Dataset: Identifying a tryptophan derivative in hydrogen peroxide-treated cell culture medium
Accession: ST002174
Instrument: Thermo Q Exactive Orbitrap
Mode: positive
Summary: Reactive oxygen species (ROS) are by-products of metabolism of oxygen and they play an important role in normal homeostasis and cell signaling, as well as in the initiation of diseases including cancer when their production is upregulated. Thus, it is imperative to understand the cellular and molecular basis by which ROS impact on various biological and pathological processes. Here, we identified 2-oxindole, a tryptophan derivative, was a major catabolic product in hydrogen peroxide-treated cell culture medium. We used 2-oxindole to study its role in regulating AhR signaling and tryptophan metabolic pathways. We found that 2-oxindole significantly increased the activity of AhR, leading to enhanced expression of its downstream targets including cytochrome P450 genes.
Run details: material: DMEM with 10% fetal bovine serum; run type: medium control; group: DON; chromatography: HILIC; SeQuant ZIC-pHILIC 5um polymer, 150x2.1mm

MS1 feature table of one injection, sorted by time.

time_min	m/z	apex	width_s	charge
1.68	151.0977	5.6e4	6	-
1.68	175.0975	3.5e4	8	-
1.68	193.1079	3.3e4	6	-
1.68	164.9810	3.2e4	122	-
1.68	168.1128	2.7e4	6	-
1.68	150.1022	2.6e4	49	-
1.75	91.0296	3.4e4	125	-
1.77	400.8862	5.3e4	123	-
1.86	145.9853	5.5e4	147	-
1.89	235.9122	4.2e4	149	-
1.89	256.0580	4.0e4	140	-
1.89	137.9837	2.5e4	121	-
1.93	137.0820	1.3e5	5	-
1.93	151.0978	5.4e4	5	-
1.93	179.0922	5.3e4	5	-
1.93	193.1078	4.5e4	5	-
1.93	139.0976	3.6e4	5	-
1.93	165.1132	2.5e4	59	-
1.95	292.0740	3.4e4	140	-
2.02	194.1534	5.2e4	140	-
2.06	137.0820	1.4e5	7	-
2.06	151.0974	6.4e4	7	-
2.06	123.0667	5.3e4	5	-
2.06	181.1078	2.8e4	13	-
2.15	137.0819	1.7e5	5	-
2.15	151.0975	7.0e4	5	-
2.15	179.0923	5.9e4	5	-
2.15	154.0972	5.9e4	5	-
2.15	123.0666	4.8e4	5	-
2.15	164.0927	4.1e4	5	-
2.15	141.0769	3.0e4	5	-
2.20	130.9664	4.5e4	123	-
2.22	322.9089	2.9e4	122	-
2.28	396.9149	2.8e4	97	-
2.35	193.0942	6.3e4	130	-
2.35	159.1569	3.2e4	147	-
2.37	139.0177	2.3e5	141	-
2.37	137.0820	1.2e5	5	-
2.37	123.0404	9.8e4	134	1
2.37	97.9918	7.4e4	124	-
